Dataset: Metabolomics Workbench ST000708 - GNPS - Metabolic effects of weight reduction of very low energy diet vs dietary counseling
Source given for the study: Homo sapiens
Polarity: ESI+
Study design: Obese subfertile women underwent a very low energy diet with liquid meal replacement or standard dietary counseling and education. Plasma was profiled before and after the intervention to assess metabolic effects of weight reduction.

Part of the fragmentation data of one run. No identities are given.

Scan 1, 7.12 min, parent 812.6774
- 86.0977, 34
- 124.9994, 90
- 184.0724, 999
- 184.8563, 29
- 184.9615, 53
- 185.1676, 33
- 524.3705, 71
- 528.3441, 32
- 629.5449, 30
- 810.0250, 232

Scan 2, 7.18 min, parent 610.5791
- 59.0644, 67
- 264.2438, 43
- 264.2644, 24
- 311.2634, 66
- 312.2621, 99
- 313.2734, 56
- 315.2788, 21
- 337.2655, 54
- 338.2705, 40
- 338.2902, 42
- 339.2764, 86
- 369.3500, 76
- 534.5109, 41
- 573.4796, 35
- 574.4822, 21
- 575.4904, 999
- 575.5527, 28
- 593.4924, 149

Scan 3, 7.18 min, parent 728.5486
- 121.1014, 6
- 292.3040, 10
- 305.2774, 9
- 307.2977, 8
- 337.2723, 184
- 338.2235, 14
- 339.2879, 247
- 365.3007, 5
- 390.2759, 128
- 392.2896, 74
- 460.2724, 6
- 462.3013, 14
- 569.5250, 6
- 587.5424, 122
- 710.5374, 23
- 710.5599, 6
- 711.5310, 7
- 726.2532, 10
- 728.5547, 999

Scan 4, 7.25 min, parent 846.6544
- 184.0721, 999
- 663.5347, 46
- 762.5991, 59
- 763.6049, 590
- 787.5386, 56
- 787.5724, 42
- 788.6144, 974
- 843.9634, 43

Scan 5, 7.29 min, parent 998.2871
- 184.0724, 6
- 221.0925, 15
- 223.0638, 5
- 266.9961, 17
- 281.0486, 42
- 281.0633, 14
- 295.1089, 8
- 341.0193, 64
- 355.0686, 177
- 371.1003, 179
- 415.0304, 10
- 429.0668, 13
- 429.0933, 104
- 445.1203, 113
- 503.1032, 72
- 519.1279, 13
- 519.1595, 14
- 579.5394, 8
- 610.5847, 13
- 811.6639, 17
- 963.2325, 43
- 963.2654, 59
- 981.6301, 10
- 995.1176, 8
- 998.2832, 999

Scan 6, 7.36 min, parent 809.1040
- 124.9996, 55
- 184.0723, 999
- 185.0750, 133
- 506.3672, 49
- 580.5272, 50
- 601.5111, 36
- 604.5558, 73
- 606.5465, 58
- 624.5688, 244
- 625.5721, 353
- 626.5222, 161
- 626.5648, 223
- 626.5897, 160
- 627.5202, 46
- 627.5451, 37
- 650.5924, 40
- 668.5828, 38
- 725.5236, 56
- 748.5206, 51
- 748.5591, 341
- 749.4709, 41
- 749.5622, 611
- 749.6178, 41
- 750.5068, 131
- 750.5662, 724
- 751.5316, 122
- 774.5590, 66
- 784.5703, 182
- 784.5871, 128
- 785.5916, 97
- 788.6144, 219
- 788.6408, 122
- 791.6733, 42
- 807.1000, 93
- 807.5290, 59
- 809.1005, 743

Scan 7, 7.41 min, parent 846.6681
- 184.0731, 196
- 787.5535, 21
- 788.6145, 999

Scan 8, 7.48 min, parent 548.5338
- 149.0600, 15
- 201.1062, 8
- 224.2327, 27
- 224.2415, 27
- 236.2367, 349
- 236.2588, 38
- 252.2662, 13
- 254.2451, 20
- 254.2551, 40
- 264.2690, 180
- 264.3007, 9
- 273.1778, 18
- 282.2769, 43
- 313.2308, 8
- 475.4206, 24
- 513.3530, 7
- 518.5115, 22
- 518.5420, 11
- 530.5278, 104
- 530.5540, 45
- 531.3625, 18
- 546.7833, 15
- 548.5371, 999

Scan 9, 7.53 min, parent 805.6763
- 184.0720, 136
- 185.0725, 6
- 414.2642, 5
- 419.3073, 6
- 622.4876, 14
- 622.6091, 11
- 664.5759, 8
- 736.5643, 8
- 746.4725, 13
- 746.5950, 21
- 746.6304, 8
- 788.6157, 10
- 795.6433, 6
- 796.6516, 7
- 803.0795, 7
- 805.6693, 999

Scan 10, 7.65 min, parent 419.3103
- 71.0861, 36
- 85.1025, 87
- 121.0252, 19
- 127.1523, 82
- 149.0240, 450
- 162.9471, 165
- 167.0372, 78
- 184.0643, 47
- 234.1272, 53
- 262.2458, 63
- 275.1573, 114
- 293.1650, 29
- 410.2978, 139
- 410.3250, 35
- 410.8198, 35
- 419.3131, 999

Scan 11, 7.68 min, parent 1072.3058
- 221.0821, 9
- 223.0622, 8
- 266.9969, 13
- 281.0499, 43
- 297.0826, 8
- 341.0172, 43
- 355.0691, 148
- 371.0992, 140
- 415.0362, 7
- 429.0871, 99
- 445.1173, 109
- 503.1060, 52
- 519.1375, 20
- 577.1238, 17
- 1021.2181, 7
- 1037.2640, 127
- 1072.3046, 999

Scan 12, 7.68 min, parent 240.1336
- 84.0839, 29
- 85.0412, 353
- 101.0596, 16
- 105.0311, 16
- 113.0739, 22
- 114.0317, 34
- 115.0141, 17
- 121.0830, 23
- 127.0860, 637
- 133.0910, 24
- 149.0195, 86
- 149.0359, 13
- 156.0741, 20
- 157.0641, 33
- 157.9799, 13
- 164.0783, 27
- 170.1007, 14
- 177.1613, 21
- 180.9790, 57
- 181.0991, 14
- 181.1314, 14
- 198.0956, 56
- 223.1521, 40
- 240.1349, 999

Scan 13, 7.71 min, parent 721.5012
- 59.0601, 30
- 184.0697, 194
- 323.1851, 46
- 370.3542, 37
- 578.7451, 62
- 579.5212, 93
- 580.5377, 999
- 580.5922, 90
- 686.5524, 135
- 721.5065, 732

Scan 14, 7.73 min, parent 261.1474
- 54.9883, 61
- 57.0714, 62
- 98.9756, 999
- 99.9797, 192
- 140.0031, 227
- 141.0052, 65
- 141.0203, 130
- 141.0430, 95
- 155.1004, 103
- 159.0351, 403
- 160.0354, 69
- 160.0613, 35
- 201.0984, 39
- 202.1044, 117

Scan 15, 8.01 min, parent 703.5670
- 125.0040, 5
- 147.1202, 11
- 161.1352, 16
- 166.0575, 6
- 184.0728, 189
- 189.1649, 10
- 333.2826, 6
- 335.1921, 5
- 335.2226, 25
- 339.3037, 8
- 369.3503, 117
- 618.5219, 17
- 685.5460, 18
- 685.5891, 13
- 701.2841, 7
- 701.3271, 18
- 703.5681, 999

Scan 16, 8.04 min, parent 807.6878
- 184.0722, 25
- 359.2559, 5
- 387.2809, 9
- 388.2892, 8
- 421.3238, 5
- 594.6196, 12
- 600.5957, 10
- 623.5050, 10
- 624.5665, 19
- 624.6216, 74
- 666.5815, 12
- 748.4916, 13
- 748.5518, 19
- 748.6124, 172
- 805.1199, 7
- 807.6896, 999

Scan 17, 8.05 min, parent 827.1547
- 124.9984, 27
- 184.0726, 999
- 185.0813, 24
- 619.6182, 27
- 642.6083, 64
- 767.5965, 63
- 797.6368, 93
- 825.0421, 58
- 827.1591, 838

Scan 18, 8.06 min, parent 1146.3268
- 221.0814, 7
- 266.9975, 9
- 281.0493, 30
- 341.0180, 30
- 355.0688, 117
- 371.1006, 107
- 415.0391, 6
- 429.0874, 100
- 445.1186, 86
- 503.1082, 34
- 519.1365, 16
- 577.1302, 8
- 651.1406, 7
- 889.2338, 7
- 1095.2661, 12
- 1111.2838, 132
- 1142.6434, 6
- 1146.3257, 999

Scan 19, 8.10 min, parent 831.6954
- 184.0723, 112
- 633.6378, 8
- 640.6033, 13
- 650.6407, 24
- 651.6436, 121
- 668.6579, 38
- 669.6552, 340
- 764.5783, 7
- 796.6743, 7
- 813.6853, 11
- 823.6676, 11
- 831.6983, 999

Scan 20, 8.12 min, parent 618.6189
- 238.2558, 28
- 250.2519, 160
- 252.2679, 140
- 264.2690, 999
- 264.2971, 24
- 268.2690, 39
- 282.2783, 152
- 354.3846, 46
- 588.6040, 118
- 600.5982, 184
- 600.6284, 48
- 600.6578, 52

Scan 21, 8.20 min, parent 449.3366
- 59.0629, 684
- 398.7834, 50
- 419.3269, 51
- 420.3377, 172
- 428.8242, 35
- 449.3403, 999

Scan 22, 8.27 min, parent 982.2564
- 223.0621, 7
- 266.9988, 14
- 281.0495, 30
- 297.0815, 14
- 341.0178, 42
- 355.0674, 139
- 371.0998, 145
- 415.0389, 10
- 429.0863, 75
- 445.1177, 114
- 503.1085, 17
- 519.1351, 26
- 982.2545, 999

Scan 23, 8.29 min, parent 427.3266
- 86.0958, 5
- 101.0564, 5
- 118.9190, 21
- 136.9279, 11
- 139.1098, 14
- 162.9458, 121
- 184.0888, 8
- 185.1164, 56
- 222.0184, 39
- 264.2682, 79
- 265.2539, 6
- 295.2057, 11
- 376.3893, 17
- 388.7830, 7
- 397.7862, 5
- 406.3271, 8
- 409.3518, 5
- 410.2834, 9
- 410.2934, 6
- 412.3199, 7
- 418.3165, 179
- 418.3531, 6
- 418.8117, 7
- 418.8346, 7
- 418.8530, 5
- 427.3264, 999

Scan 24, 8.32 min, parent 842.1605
- 86.1015, 5
- 124.9997, 7
- 184.0728, 212
- 185.0764, 14
- 360.9951, 5
- 392.3772, 6
- 526.3495, 32
- 526.8530, 8
- 614.6117, 22
- 614.6276, 5
- 632.6313, 28
- 632.6534, 20
- 644.6519, 6
- 654.6182, 27
- 654.6520, 6
- 778.6143, 45
- 782.6324, 6
- 783.5532, 5
- 783.6717, 5
- 784.5912, 14
- 812.6179, 13
- 813.1294, 8
- 823.6984, 7
- 823.7112, 12
- 824.5736, 6
- 824.6638, 6
- 824.7040, 26
- 833.1626, 14
- 837.6773, 37
- 838.6929, 5
- 839.5052, 10
- 839.9576, 14
- 842.1613, 999

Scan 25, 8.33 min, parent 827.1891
- 184.0730, 769
- 185.0757, 46
- 392.4008, 24
- 632.6151, 20
- 633.6581, 20
- 654.6076, 96
- 655.6147, 137
- 767.6159, 22
- 778.6064, 278
- 778.6525, 29
- 779.5914, 73
- 779.6214, 190
- 780.6135, 47
- 797.6382, 28
- 809.6612, 21
- 815.6989, 840
- 816.7062, 765
- 817.6639, 21
- 817.7086, 106
- 827.1823, 999

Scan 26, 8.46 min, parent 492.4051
- 60.0815, 43
- 84.0854, 29
- 88.1121, 33
- 100.1162, 32
- 102.1282, 999
- 149.0269, 72
- 149.0555, 53
- 251.0475, 144
- 307.1103, 166
- 349.1509, 44
- 363.1699, 347
- 419.2209, 178
- 419.2480, 113
- 419.3319, 32
- 419.3613, 57
- 475.2649, 34
- 475.3014, 417
- 475.4117, 103
- 492.4040, 933

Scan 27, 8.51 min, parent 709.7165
- 88.1131, 427
- 236.2401, 78
- 604.5732, 75
- 604.5957, 245
- 622.5995, 25
- 622.6365, 50
- 709.7153, 999

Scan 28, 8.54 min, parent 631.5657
- 250.2516, 107
- 251.2538, 32
- 262.2517, 999
- 263.2537, 866
- 264.2671, 298
- 265.2715, 230
- 280.2627, 142
- 281.2642, 94
- 282.2792, 60
- 283.2788, 51
- 601.6077, 84
- 613.6061, 465
- 629.5861, 34
- 629.6122, 54

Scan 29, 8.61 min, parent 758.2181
- 147.0640, 16
- 184.0723, 92
- 207.0301, 12
- 221.0827, 33
- 266.9963, 9
- 281.0503, 158
- 295.1031, 9
- 326.9649, 13
- 341.0174, 69
- 355.0703, 46
- 369.1241, 5
- 415.0363, 43
- 429.0863, 84
- 503.1067, 117
- 758.2194, 999

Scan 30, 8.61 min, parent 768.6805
- 88.1154, 123
- 184.0728, 334
- 282.2854, 24
- 308.2974, 54
- 309.2983, 58
- 310.3106, 403
- 341.2953, 69
- 361.2701, 139
- 361.2880, 31
- 362.2703, 44
- 363.2760, 29
- 369.3435, 29
- 389.3008, 21
- 467.3662, 30
- 467.4004, 19
- 495.3853, 43
- 495.4029, 97
- 551.4658, 26
- 563.5324, 20
- 579.5293, 88
- 579.5729, 26
- 627.5294, 187
- 669.6486, 29
- 708.5598, 17
- 709.4449, 29
- 709.5186, 96
- 750.5497, 24
- 751.5642, 41
- 766.1135, 24
- 766.1525, 24
- 768.6769, 999

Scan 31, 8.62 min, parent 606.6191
- 266.2815, 184
- 266.3191, 10
- 284.2979, 21
- 293.2185, 5
- 340.3362, 14
- 340.3568, 76
- 588.6092, 218
- 588.6360, 22
- 606.6163, 999

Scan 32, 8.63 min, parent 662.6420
- 264.2699, 61
- 266.2831, 42
- 278.2832, 257
- 296.2941, 37
- 614.6276, 31
- 626.6236, 107
- 644.6279, 999
- 662.6417, 310

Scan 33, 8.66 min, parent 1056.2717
- 223.0627, 7
- 266.9974, 11
- 281.0504, 30
- 297.0793, 10
- 341.0179, 29
- 355.0689, 115
- 371.1003, 122
- 429.0895, 66
- 445.1176, 91
- 503.1115, 10
- 519.1389, 19
- 1056.2734, 999

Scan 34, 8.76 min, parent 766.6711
- 88.1117, 145
- 102.1267, 7
- 184.0706, 23
- 493.3812, 16
- 577.5082, 16
- 581.5284, 9
- 581.5522, 15
- 706.4617, 7
- 766.6671, 999

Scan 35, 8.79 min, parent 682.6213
- 265.2517, 23
- 383.3148, 999
- 409.3304, 532
- 411.3473, 257
- 437.3613, 319
- 439.3767, 133
- 465.3919, 704
- 467.4065, 63
- 493.4241, 327
- 495.4399, 81
- 521.4556, 693
- 549.4865, 319
- 577.5180, 201
- 647.6006, 33
- 664.6620, 158
- 665.5863, 29

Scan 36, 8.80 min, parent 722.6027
- 135.1162, 28
- 147.1153, 33
- 161.1325, 26
- 233.2204, 23
- 243.2148, 21
- 301.2139, 41
- 313.2768, 21
- 337.2316, 27
- 369.3500, 947
- 370.3491, 54
- 371.3610, 49
- 425.3777, 24
- 453.2195, 46
- 523.4777, 32
- 579.3609, 83
- 607.5706, 29
- 687.5694, 89
- 687.5925, 25
- 705.4985, 999
- 705.5836, 28
- 722.5999, 599

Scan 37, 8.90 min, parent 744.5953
- 81.0695, 9
- 147.1202, 16
- 161.1296, 16
- 184.0589, 9
- 184.0728, 68
- 197.0828, 23
- 217.1909, 8
- 308.2914, 34
- 308.3085, 13
- 310.3068, 155
- 337.2412, 9
- 337.2748, 170
- 339.2859, 57
- 355.1078, 10
- 369.3367, 34
- 447.3263, 5
- 471.3548, 83
- 473.3477, 22
- 474.3448, 6
- 499.3737, 119
- 501.3919, 29
- 521.4558, 221
- 521.4887, 18
- 603.5408, 79
- 603.5639, 31
- 691.5281, 13
- 709.5059, 7
- 726.5193, 28
- 742.2581, 21
- 744.5956, 999

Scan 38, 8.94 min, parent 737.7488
- 88.1122, 196
- 179.0004, 21
- 264.2695, 24
- 431.2802, 15
- 440.3793, 10
- 441.3720, 8
- 519.4302, 13
- 520.4233, 14
- 576.5011, 7
- 579.5382, 6
- 604.5491, 6
- 614.6160, 8
- 632.6301, 138
- 650.6449, 54
- 684.5594, 15
- 702.5649, 61
- 702.5964, 15
- 720.4890, 9
- 720.5192, 31
- 720.5505, 13
- 720.5798, 23
- 720.6055, 16
- 720.6780, 5
- 737.7462, 999

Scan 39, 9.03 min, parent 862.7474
- 259.2026, 22
- 261.2198, 22
- 545.4621, 22
- 547.4810, 24
- 548.4822, 23
- 549.4854, 187
- 551.4966, 44
- 562.4532, 27
- 563.4624, 50
- 565.4713, 50
- 566.4744, 20
- 571.4726, 157
- 573.4753, 38
- 573.4980, 36
- 575.5081, 77
- 577.5122, 38
- 589.4807, 64
- 591.4957, 24
- 599.5110, 52
- 601.5204, 21
- 617.4955, 28
- 780.5443, 25
- 809.6879, 27
- 809.7159, 51
- 827.7117, 982
- 845.7119, 87
- 862.7397, 999

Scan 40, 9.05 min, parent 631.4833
- 100.1179, 51
- 265.2534, 42
- 275.1947, 184
- 293.2130, 999
